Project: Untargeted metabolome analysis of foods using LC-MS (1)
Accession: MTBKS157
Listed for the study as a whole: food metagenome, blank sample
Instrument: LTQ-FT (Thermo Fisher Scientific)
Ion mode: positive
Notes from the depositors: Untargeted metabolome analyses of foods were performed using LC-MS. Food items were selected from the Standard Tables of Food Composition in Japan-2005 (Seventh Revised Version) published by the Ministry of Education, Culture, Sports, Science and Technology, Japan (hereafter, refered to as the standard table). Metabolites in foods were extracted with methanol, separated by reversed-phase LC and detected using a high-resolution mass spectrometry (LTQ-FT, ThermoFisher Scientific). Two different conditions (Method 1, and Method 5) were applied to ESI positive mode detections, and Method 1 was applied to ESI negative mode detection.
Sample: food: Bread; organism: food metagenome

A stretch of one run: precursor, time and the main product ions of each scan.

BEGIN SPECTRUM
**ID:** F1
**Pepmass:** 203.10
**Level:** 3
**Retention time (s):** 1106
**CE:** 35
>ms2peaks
142.9145: 100
END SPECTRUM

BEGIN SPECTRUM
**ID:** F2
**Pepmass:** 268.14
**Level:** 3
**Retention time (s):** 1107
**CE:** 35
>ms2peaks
212.1372: 100
252.1557: 6
END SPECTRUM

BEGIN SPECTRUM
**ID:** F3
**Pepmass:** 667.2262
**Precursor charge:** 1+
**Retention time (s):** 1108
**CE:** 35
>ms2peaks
316.4199: 62
320.3627: 30
325.2702: 37
487.1100: 100
END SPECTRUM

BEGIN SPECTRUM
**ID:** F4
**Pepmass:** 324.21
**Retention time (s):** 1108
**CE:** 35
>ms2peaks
212.1154: 3
268.1622: 100
END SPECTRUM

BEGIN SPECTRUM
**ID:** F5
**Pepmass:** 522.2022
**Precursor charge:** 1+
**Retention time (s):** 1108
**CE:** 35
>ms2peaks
265.2157: 6
324.2817: 8
325.0389: 100
342.7958: 10
349.2812: 4
359.9363: 6
407.0831: 3
441.2247: 5
487.4684: 3
504.6734: 45
END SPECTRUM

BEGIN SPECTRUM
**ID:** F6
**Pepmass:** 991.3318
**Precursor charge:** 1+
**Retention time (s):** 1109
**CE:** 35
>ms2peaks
516.3022: 25
552.4921: 28
952.8185: 91
972.4434: 100
END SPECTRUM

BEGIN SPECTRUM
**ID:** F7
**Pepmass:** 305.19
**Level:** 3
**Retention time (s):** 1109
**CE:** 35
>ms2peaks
142.9521: 8
185.0539: 11
202.7374: 3
214.7237: 3
245.1578: 100
275.1271: 5
287.1191: 15
END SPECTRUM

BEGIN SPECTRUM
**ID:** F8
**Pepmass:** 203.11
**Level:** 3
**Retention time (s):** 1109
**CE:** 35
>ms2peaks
143.1925: 100
END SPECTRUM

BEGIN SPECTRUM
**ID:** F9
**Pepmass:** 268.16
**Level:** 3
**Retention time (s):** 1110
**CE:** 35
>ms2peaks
183.6819: 3
212.0452: 100
252.1199: 5
END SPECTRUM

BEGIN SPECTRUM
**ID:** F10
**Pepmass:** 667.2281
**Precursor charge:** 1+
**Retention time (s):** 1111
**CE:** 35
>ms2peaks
262.2899: 18
387.3444: 6
410.4885: 7
450.7999: 11
527.4702: 100
549.4625: 17
588.9954: 7
630.8768: 15
648.7357: 59
END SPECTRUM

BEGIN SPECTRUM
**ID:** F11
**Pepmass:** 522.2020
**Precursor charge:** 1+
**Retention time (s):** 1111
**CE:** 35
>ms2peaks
232.9093: 5
257.9243: 8
264.2499: 6
324.9033: 84
342.7979: 19
360.1729: 5
486.1555: 56
486.9851: 100
504.5146: 79
505.2731: 27
END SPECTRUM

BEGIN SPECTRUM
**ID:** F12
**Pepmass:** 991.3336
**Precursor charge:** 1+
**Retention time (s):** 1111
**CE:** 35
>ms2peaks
442.1095: 65
647.4509: 40
681.6313: 51
933.4260: 100
END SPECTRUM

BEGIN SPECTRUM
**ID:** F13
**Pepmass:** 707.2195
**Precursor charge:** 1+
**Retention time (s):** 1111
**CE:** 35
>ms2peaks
222.7853: 12
365.2073: 84
366.1642: 100
404.3839: 10
488.6978: 63
500.4775: 20
END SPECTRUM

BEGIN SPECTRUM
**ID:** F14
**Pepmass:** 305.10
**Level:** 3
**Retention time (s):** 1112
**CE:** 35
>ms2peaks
142.9546: 5
184.8976: 3
203.2017: 2
245.1212: 100
287.1864: 16
END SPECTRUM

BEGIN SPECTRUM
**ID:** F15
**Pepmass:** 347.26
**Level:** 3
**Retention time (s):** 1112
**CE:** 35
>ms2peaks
185.0450: 64
203.0447: 100
213.1534: 9
259.4147: 13
275.0892: 5
287.1736: 21
295.0269: 14
305.1429: 8
317.2809: 84
328.8870: 14
END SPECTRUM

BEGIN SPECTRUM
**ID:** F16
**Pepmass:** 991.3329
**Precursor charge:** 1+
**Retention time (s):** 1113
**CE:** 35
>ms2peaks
589.0562: 100
865.7638: 45
END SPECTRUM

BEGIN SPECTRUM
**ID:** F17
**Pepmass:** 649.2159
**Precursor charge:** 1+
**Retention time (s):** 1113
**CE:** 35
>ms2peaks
269.3236: 30
306.7576: 41
325.2855: 58
402.3687: 30
468.8329: 72
560.7731: 100
589.0852: 49
591.1965: 71
619.1070: 60
END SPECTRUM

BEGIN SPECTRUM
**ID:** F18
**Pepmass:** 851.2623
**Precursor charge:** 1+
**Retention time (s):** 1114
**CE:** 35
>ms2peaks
347.1235: 9
509.3011: 30
510.3754: 4
527.3158: 40
671.3542: 30
689.3641: 100
690.4686: 4
731.3083: 3
791.3425: 21
792.3050: 4
END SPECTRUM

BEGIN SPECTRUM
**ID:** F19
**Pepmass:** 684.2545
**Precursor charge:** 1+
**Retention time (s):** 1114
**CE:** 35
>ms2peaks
288.0703: 25
324.9079: 23
341.2164: 17
342.1464: 26
392.0894: 55
429.1628: 94
436.5269: 50
441.3074: 24
522.0178: 80
597.0547: 100
END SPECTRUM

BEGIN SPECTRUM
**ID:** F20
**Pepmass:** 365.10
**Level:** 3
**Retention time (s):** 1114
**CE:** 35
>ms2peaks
142.8737: 3
185.0937: 45
203.0054: 100
275.1566: 20
294.8495: 2
305.1933: 74
335.1657: 2
347.0796: 9
END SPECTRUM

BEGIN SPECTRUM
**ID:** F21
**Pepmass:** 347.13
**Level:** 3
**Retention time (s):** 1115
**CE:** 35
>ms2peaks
154.9529: 7
185.0540: 100
329.0585: 4
END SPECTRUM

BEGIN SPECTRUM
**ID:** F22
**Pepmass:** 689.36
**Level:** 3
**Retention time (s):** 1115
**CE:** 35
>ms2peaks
275.1144: 4
340.3776: 8
347.2590: 33
365.2883: 5
399.5372: 2
509.2730: 34
527.2222: 100
599.0281: 7
629.4409: 9
671.7366: 3
END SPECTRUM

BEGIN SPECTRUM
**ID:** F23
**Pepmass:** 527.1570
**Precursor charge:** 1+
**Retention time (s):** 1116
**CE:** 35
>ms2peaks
347.1489: 34
365.1755: 100
366.1906: 2
467.2485: 19
509.3408: 6
END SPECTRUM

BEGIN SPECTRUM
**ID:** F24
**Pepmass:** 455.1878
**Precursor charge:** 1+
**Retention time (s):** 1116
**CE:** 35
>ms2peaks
227.9579: 100
293.1659: 4
339.0476: 14
343.9315: 8
END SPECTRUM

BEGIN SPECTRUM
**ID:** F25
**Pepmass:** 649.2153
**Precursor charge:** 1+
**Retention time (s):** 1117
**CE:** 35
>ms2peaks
586.7446: 87
610.9156: 100
END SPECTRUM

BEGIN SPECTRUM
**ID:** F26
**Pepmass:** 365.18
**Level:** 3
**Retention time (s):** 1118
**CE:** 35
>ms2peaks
185.0778: 35
203.1154: 100
275.1499: 19
305.1334: 51
347.1240: 22
END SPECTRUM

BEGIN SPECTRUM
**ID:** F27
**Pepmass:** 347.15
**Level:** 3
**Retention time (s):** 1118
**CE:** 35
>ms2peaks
184.9809: 100
274.9395: 7
329.0181: 9
END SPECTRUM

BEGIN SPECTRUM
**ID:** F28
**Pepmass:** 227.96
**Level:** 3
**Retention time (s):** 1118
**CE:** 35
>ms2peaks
111.9859: 100
END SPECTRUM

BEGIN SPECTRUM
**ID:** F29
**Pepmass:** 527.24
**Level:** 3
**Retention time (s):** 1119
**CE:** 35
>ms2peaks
184.9944: 6
347.1500: 40
348.1600: 6
365.1911: 100
467.4261: 11
END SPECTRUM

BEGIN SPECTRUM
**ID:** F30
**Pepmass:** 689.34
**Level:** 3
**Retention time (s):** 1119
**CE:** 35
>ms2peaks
347.0543: 15
365.2649: 28
509.3480: 42
527.2564: 100
629.3589: 12
END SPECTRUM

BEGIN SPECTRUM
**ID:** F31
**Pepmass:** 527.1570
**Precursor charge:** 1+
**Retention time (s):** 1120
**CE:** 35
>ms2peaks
347.1210: 30
365.1677: 100
467.2567: 16
468.2635: 2
509.3214: 8
END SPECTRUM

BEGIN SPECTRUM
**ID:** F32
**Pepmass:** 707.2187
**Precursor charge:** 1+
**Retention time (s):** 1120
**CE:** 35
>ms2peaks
365.1898: 100
545.5081: 3
616.5457: 2
END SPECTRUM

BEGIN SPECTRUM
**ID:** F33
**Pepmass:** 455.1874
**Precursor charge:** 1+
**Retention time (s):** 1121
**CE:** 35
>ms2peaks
227.9640: 100
293.0948: 5
339.0155: 18
343.8972: 10
349.1319: 3
409.0870: 3
418.6900: 3
436.4279: 4
437.0911: 12
END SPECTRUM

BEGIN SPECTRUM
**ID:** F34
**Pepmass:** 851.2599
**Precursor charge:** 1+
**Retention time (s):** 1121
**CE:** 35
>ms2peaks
347.2412: 12
365.1719: 8
509.3136: 38
527.2609: 33
671.2800: 9
689.3771: 100
791.3641: 17
833.5584: 2
END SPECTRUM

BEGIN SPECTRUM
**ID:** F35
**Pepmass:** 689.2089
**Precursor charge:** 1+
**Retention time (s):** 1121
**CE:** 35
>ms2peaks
347.2903: 19
365.2837: 25
467.3714: 3
509.2858: 40
527.2836: 100
528.4865: 5
629.3187: 17
END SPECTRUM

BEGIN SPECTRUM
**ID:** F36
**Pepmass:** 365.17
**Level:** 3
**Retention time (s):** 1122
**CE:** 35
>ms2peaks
185.0055: 68
203.0973: 100
245.1468: 3
275.0569: 8
305.1458: 38
335.5226: 4
347.1186: 27
END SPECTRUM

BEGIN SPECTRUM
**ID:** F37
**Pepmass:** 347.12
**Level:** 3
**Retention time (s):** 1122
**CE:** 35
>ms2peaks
185.0473: 100
319.0739: 11
329.0385: 54
END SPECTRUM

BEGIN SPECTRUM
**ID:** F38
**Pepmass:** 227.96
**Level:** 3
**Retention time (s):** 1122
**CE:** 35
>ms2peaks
112.0795: 100
END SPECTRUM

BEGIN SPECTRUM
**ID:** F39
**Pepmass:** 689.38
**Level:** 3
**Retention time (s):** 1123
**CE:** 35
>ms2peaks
347.3427: 20
364.9463: 40
365.6566: 5
495.6820: 4
509.3855: 44
527.2043: 100
528.1552: 5
629.4399: 19
630.2235: 16
671.2245: 4
END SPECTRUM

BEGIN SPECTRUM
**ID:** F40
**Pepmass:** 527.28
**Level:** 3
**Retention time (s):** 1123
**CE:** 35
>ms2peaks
185.2621: 3
197.1066: 4
347.1046: 69
365.1716: 100
366.2693: 6
436.9210: 21
467.3132: 11
END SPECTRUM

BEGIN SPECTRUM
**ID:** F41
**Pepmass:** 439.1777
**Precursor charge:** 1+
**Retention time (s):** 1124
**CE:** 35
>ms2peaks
231.0546: 100
END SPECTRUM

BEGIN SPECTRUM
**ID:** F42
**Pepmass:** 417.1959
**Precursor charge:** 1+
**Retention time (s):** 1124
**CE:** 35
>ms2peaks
163.2042: 5
175.1107: 5
269.9220: 6
285.2709: 9
327.0487: 8
335.7603: 10
351.2830: 9
381.1211: 14
398.7617: 37
399.3818: 100
END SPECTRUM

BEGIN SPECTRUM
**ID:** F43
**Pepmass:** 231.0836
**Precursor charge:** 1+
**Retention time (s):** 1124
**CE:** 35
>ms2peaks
143.1188: 3
144.0478: 8
184.9318: 100
189.2274: 6
194.9582: 3
201.0078: 7
END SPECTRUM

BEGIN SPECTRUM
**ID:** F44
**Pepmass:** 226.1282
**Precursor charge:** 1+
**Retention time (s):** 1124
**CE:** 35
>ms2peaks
162.9064: 17
180.0187: 6
208.1858: 22
208.8034: 100
END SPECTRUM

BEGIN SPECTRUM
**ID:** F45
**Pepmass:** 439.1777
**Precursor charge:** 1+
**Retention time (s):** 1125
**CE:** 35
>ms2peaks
231.1035: 81
232.0284: 35
277.0257: 10
336.1491: 22
385.1786: 20
394.2080: 10
404.2384: 21
422.3205: 100
427.7344: 15
430.8524: 13
END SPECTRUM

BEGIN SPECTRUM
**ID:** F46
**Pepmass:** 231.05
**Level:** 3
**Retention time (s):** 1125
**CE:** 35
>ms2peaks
185.0215: 100
END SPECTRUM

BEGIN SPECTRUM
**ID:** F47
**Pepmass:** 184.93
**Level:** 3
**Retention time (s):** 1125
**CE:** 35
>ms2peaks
70.5597: 56
167.3203: 100
END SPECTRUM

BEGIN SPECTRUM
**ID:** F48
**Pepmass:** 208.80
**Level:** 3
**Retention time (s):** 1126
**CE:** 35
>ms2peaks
121.9180: 37
148.0368: 97
150.9596: 41
151.6598: 100
175.9603: 34
179.1165: 24
179.9898: 86
181.0236: 50
188.0234: 42
190.0869: 23
END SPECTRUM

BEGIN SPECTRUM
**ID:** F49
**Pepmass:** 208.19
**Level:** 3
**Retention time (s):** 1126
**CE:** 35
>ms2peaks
50.2555: 12
107.7912: 19
138.0259: 22
148.0947: 34
162.0310: 48
164.1139: 20
166.0487: 15
180.1802: 48
190.0771: 100
190.8010: 23
END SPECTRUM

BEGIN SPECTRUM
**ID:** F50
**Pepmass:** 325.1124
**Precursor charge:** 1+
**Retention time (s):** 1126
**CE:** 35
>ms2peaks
144.8651: 5
162.8159: 10
247.1155: 4
252.9265: 6
258.7932: 13
268.2185: 30
269.1363: 7
271.0072: 19
288.7706: 100
307.1506: 7
END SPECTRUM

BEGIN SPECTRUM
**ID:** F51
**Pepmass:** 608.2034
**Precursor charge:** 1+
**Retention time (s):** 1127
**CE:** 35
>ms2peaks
314.0883: 3
476.2825: 100
END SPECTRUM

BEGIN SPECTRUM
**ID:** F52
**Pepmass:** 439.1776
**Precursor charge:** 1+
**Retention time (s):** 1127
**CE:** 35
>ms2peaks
231.1191: 100
277.0262: 6
393.1996: 8
395.1669: 11
403.0461: 6
420.0739: 6
421.2133: 47
423.2566: 13
429.9337: 26
431.1201: 9
END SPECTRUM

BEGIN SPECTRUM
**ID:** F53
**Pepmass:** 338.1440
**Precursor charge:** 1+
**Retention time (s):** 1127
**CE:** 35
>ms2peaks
129.9965: 77
162.9605: 16
209.0305: 34
279.2400: 16
291.9814: 100
302.0965: 20
320.2295: 99
321.3069: 36
328.7901: 27
331.8781: 21
END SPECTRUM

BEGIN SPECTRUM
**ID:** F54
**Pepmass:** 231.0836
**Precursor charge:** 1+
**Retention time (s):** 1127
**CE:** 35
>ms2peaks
99.9614: 4
125.0653: 3
141.0575: 2
142.0101: 10
142.8944: 14
143.9029: 4
156.0681: 2
159.1053: 2
184.9802: 100
213.1605: 5
END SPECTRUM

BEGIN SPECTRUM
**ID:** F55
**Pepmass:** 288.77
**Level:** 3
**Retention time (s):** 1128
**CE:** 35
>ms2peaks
94.8502: 10
126.8645: 10
145.0639: 7
155.0263: 36
223.0575: 33
225.1250: 12
240.9228: 81
252.9890: 100
270.9981: 73
END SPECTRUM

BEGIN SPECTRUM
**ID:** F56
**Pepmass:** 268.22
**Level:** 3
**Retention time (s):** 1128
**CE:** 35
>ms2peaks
212.1094: 100
252.1171: 6
END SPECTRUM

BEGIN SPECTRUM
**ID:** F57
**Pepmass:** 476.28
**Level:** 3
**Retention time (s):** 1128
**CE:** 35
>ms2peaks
151.9684: 17
176.0281: 3
194.0377: 6
278.1527: 4
296.1960: 31
314.1098: 100
458.2230: 18
END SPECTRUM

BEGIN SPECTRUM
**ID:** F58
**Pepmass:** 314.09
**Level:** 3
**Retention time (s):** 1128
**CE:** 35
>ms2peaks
134.8919: 5
152.0389: 100
175.9936: 9
193.7921: 34
218.1406: 6
260.2939: 5
278.1270: 15
296.1137: 62
END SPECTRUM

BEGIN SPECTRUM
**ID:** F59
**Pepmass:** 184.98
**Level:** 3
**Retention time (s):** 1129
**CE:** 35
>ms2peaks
166.8939: 100
END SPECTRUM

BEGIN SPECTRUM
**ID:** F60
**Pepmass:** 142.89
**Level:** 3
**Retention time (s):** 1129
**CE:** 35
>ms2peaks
69.9725: 100
END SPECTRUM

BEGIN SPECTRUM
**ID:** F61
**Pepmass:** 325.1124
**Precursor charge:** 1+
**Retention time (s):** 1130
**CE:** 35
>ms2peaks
144.9576: 6
162.8531: 13
246.9968: 4
253.0249: 6
258.9913: 11
268.1520: 100
269.1606: 18
271.0226: 22
289.0417: 75
307.1185: 11
END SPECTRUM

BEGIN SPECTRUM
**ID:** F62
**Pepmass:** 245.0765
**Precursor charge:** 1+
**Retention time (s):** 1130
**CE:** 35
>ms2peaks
112.9076: 100
132.8787: 2
226.9891: 9
228.1427: 3
236.0869: 2
END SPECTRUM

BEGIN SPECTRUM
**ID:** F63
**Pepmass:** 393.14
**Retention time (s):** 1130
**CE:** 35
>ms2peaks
185.0411: 6
231.1149: 77
333.2841: 3
347.1057: 100
375.2699: 3
379.9706: 4
384.3670: 3
END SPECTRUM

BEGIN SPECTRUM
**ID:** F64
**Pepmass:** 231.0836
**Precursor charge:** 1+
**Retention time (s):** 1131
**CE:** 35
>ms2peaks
100.0766: 3
142.0150: 3
185.0824: 100
213.2589: 5
214.2250: 9
END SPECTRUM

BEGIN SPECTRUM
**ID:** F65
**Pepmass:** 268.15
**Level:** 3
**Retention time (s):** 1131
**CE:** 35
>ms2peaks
212.0632: 100
252.1661: 4
END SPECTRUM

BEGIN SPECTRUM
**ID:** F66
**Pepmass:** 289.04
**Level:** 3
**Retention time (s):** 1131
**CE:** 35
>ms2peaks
114.9147: 13
127.1558: 56
171.1480: 12
184.9353: 56
211.0310: 63
225.2362: 38
243.4296: 57
253.0453: 100
271.1244: 81
END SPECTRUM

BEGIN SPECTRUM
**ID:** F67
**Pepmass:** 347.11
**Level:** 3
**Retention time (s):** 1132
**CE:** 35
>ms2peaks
138.9635: 2
185.0273: 100
202.9413: 49
259.0753: 4
317.0509: 71
END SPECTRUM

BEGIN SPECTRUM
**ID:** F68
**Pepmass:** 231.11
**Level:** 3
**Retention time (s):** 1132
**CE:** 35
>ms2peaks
123.2305: 100
185.1145: 83
END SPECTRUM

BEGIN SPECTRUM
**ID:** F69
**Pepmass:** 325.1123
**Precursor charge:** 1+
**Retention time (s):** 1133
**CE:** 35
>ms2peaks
144.9228: 2
162.8370: 4
253.0393: 3
258.7404: 3
268.1826: 100
269.1717: 18
271.0053: 6
288.2226: 3
288.8530: 27
307.1792: 3
END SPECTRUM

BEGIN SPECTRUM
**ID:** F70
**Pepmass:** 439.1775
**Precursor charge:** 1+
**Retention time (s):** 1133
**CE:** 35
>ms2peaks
231.1508: 100
353.3272: 3
376.1977: 2
393.1399: 2
END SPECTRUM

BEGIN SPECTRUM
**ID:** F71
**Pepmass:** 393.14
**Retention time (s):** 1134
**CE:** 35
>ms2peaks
185.1168: 7
231.0869: 73
347.1245: 100
375.3475: 2
384.3204: 3
END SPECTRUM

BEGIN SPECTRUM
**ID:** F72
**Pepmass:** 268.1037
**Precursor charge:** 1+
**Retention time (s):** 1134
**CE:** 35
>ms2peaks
135.9491: 100
END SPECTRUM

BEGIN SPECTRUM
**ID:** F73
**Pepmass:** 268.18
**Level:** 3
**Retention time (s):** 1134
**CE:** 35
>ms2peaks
212.0666: 100
252.2015: 8
END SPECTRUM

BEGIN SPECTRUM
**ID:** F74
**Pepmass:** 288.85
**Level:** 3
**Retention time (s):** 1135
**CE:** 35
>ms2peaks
145.1606: 21
199.0981: 22
207.0776: 17
245.9819: 33
253.0571: 62
271.3285: 100
END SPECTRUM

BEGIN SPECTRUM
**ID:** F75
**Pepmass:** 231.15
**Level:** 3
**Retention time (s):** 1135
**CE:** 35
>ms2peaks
149.0163: 32
185.1217: 100
213.2673: 33
225.7127: 33
END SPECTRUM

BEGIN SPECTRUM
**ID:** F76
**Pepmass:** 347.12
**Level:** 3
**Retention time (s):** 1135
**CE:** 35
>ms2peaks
184.9680: 100
203.0646: 34
268.7932: 7
280.9833: 14
285.2888: 20
317.1911: 28
329.0184: 8
END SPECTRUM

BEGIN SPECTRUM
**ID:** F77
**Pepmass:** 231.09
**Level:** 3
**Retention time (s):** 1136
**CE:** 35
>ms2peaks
91.8535: 78
171.0196: 30
185.0609: 100
201.2034: 18
END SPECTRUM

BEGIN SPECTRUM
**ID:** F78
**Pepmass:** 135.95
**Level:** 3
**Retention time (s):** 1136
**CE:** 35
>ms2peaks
136.1048: 100
END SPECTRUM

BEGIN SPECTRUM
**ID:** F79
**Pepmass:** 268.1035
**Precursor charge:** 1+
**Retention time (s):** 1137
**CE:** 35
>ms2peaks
135.9237: 100
END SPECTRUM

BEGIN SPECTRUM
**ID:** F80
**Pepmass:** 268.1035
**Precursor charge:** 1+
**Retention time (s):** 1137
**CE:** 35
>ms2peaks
135.9864: 77
136.9649: 100
END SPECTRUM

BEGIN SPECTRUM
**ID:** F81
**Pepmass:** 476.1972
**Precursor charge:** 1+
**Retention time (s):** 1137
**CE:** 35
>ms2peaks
268.0544: 100
314.2435: 11
331.3376: 9
359.3109: 7
385.9136: 11
435.0030: 9
438.3271: 5
440.1256: 18
458.2799: 29
466.3279: 6
END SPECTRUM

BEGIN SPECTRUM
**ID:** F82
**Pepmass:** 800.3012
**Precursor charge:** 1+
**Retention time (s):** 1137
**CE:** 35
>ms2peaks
339.3896: 100
366.2045: 32
609.4446: 50
618.7507: 91
764.0220: 79
END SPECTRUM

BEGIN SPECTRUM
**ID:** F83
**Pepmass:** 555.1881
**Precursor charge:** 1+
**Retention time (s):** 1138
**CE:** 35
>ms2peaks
347.1472: 43
348.3274: 3
393.1886: 100
394.2040: 11
509.2559: 11
END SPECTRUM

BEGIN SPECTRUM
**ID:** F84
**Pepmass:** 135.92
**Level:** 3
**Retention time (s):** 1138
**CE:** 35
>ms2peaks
135.8891: 100
END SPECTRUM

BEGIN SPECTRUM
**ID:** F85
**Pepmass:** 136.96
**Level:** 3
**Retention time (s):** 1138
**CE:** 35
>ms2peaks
137.1037: 100
END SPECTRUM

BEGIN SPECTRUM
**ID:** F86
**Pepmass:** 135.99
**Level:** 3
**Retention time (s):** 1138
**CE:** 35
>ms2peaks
57.3992: 74
93.8815: 100
END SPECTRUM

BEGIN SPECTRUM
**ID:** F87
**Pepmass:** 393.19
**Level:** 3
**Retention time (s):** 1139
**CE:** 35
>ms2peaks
117.6076: 21
124.0366: 3
231.1072: 100
291.0786: 8
301.1429: 7
347.2979: 78
357.0637: 5
375.0233: 7
END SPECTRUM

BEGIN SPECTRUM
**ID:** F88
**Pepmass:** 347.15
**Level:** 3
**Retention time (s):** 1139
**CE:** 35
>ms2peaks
146.0240: 72
184.9889: 100
END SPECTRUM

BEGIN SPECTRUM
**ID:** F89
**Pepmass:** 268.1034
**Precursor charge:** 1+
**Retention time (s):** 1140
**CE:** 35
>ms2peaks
135.9480: 100
END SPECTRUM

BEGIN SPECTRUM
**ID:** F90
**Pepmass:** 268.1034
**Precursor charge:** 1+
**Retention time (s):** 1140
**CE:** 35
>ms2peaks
135.9659: 76
136.9658: 100
END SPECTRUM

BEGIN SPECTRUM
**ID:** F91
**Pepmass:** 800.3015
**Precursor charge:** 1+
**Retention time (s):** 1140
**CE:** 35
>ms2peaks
337.1320: 19
338.3214: 42
415.9785: 45
436.8192: 24
458.0696: 38
495.4331: 27
547.0492: 36
620.5645: 62
727.6478: 46
764.2321: 100
END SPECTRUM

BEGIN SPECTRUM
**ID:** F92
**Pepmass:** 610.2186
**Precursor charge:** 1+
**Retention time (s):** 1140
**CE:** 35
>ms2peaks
268.1773: 45
407.2030: 33
431.2397: 96
476.1625: 63
477.3289: 100
551.2905: 46
573.9429: 62
574.7912: 51
593.4398: 41
598.8005: 31
END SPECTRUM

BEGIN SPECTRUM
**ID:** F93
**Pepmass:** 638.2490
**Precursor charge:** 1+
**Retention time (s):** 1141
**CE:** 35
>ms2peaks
244.2996: 7
268.1392: 100
414.1349: 5
538.4009: 6
562.0225: 10
590.4245: 7
593.3619: 11
594.2554: 4
600.7976: 8
620.6063: 22
END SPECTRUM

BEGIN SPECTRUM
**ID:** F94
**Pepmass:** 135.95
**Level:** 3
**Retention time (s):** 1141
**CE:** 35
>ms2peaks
136.1850: 100
END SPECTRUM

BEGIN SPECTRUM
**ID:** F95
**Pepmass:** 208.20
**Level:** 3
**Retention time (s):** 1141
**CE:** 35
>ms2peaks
178.2680: 100
END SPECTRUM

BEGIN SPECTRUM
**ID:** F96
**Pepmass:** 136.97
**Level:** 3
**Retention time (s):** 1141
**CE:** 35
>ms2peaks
120.0684: 100
END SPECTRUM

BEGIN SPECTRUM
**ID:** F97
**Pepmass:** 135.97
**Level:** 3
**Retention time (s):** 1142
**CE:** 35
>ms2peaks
119.0839: 100
END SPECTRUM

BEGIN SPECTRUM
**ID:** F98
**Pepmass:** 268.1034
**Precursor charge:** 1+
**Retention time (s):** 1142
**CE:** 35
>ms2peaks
135.9276: 81
137.0367: 100
END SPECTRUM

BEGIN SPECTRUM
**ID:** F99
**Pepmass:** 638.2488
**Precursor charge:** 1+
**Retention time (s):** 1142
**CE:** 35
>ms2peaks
268.1063: 100
288.3569: 18
537.1352: 13
566.2744: 20
570.3600: 51
600.1194: 22
619.4308: 10
END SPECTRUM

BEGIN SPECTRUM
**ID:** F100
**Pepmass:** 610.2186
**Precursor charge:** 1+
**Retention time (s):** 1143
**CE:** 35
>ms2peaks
268.2184: 47
407.1689: 47
431.2894: 100
448.1390: 25
477.2448: 41
549.4028: 34
578.2773: 27
591.4052: 64
594.8806: 26
600.6294: 29
END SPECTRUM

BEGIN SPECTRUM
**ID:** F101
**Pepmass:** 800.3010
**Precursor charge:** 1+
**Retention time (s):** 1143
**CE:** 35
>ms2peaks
322.2484: 22
324.9299: 21
430.3147: 31
531.6597: 31
619.2165: 33
653.5997: 50
750.5582: 100
763.9858: 26
765.6893: 26
782.2086: 56
END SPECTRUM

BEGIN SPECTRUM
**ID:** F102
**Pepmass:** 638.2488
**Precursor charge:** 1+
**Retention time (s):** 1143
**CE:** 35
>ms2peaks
267.9594: 36
438.1150: 46
477.2311: 24
489.5038: 23
510.2256: 37
524.3342: 23
540.4341: 65
595.4597: 100
598.2208: 23
621.0685: 66
END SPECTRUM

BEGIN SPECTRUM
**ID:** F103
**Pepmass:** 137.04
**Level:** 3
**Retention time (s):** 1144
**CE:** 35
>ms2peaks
137.0096: 100
END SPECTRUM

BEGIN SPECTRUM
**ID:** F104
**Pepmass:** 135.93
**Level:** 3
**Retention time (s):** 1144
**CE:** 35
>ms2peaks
93.0476: 49
118.8690: 100
END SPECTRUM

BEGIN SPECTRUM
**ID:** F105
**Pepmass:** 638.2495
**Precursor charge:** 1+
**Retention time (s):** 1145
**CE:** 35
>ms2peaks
268.0938: 100
326.0644: 8
369.3950: 4
393.3765: 8
476.1743: 10
489.3937: 5
557.3284: 6
594.4250: 6
595.6574: 10
625.6592: 14
END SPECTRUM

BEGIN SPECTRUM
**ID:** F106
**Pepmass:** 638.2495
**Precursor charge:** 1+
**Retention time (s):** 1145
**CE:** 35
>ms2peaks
521.3882: 51
523.7061: 83
532.5007: 61
534.7350: 56
563.2496: 78
590.3486: 69
599.4717: 96
621.5720: 51
622.6617: 88
630.6505: 100
END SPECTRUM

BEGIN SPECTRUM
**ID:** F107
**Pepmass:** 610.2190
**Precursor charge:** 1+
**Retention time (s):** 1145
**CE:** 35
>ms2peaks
267.9758: 69
407.3343: 48
431.1155: 57
477.2738: 38
507.3314: 36
551.3552: 48
564.1273: 48
592.4453: 45
596.7227: 100
598.8941: 39
END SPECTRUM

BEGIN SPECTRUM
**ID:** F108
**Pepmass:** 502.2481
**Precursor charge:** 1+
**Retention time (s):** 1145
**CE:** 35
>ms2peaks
162.8982: 30
325.1084: 100
332.7939: 20
370.4297: 37
398.2557: 69
483.3799: 22
484.3346: 20
488.1135: 28
493.2852: 61
493.9892: 50
END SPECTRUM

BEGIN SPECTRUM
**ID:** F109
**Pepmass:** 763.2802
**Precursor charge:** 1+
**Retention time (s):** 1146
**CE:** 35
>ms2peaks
393.1912: 100
END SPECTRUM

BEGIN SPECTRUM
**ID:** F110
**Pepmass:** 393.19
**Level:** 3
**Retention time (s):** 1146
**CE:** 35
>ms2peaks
185.1594: 11
231.0895: 100
347.3062: 40
END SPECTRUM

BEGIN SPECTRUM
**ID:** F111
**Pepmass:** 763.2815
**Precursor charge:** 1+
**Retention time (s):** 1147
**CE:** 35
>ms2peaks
393.2081: 100
END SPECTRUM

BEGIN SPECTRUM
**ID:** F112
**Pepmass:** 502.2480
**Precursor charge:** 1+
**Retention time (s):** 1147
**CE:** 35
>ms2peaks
208.9186: 13
289.1617: 28
313.3621: 15
384.0132: 10
398.0993: 100
412.1308: 19
455.8247: 13
479.1447: 20
484.2791: 10
492.7415: 14
END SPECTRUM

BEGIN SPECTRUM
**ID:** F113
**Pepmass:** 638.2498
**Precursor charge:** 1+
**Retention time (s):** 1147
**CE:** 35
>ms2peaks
348.3479: 100
431.1913: 48
457.0990: 18
459.1136: 48
507.1843: 30
541.1160: 45
567.9830: 32
597.8456: 37
621.2447: 42
END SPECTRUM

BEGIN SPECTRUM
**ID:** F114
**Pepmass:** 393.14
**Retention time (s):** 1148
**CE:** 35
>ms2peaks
231.1190: 100
302.9663: 5
347.2086: 50
375.2594: 5
END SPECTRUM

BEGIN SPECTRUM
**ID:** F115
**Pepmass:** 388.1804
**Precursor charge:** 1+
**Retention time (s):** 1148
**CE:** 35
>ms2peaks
162.8846: 6
208.7942: 38
324.9153: 96
369.6762: 5
370.2815: 17
370.9195: 100
END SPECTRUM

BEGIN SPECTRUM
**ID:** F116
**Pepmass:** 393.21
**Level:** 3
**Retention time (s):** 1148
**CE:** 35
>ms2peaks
140.9439: 2
183.2538: 2
230.9471: 100
347.2153: 23
END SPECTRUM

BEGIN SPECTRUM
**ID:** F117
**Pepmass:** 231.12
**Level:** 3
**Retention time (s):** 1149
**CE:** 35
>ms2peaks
135.1992: 48
140.9689: 100
212.6665: 13
END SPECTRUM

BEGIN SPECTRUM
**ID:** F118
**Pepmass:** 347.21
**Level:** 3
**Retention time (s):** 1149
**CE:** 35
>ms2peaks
184.9650: 100
298.9472: 40
END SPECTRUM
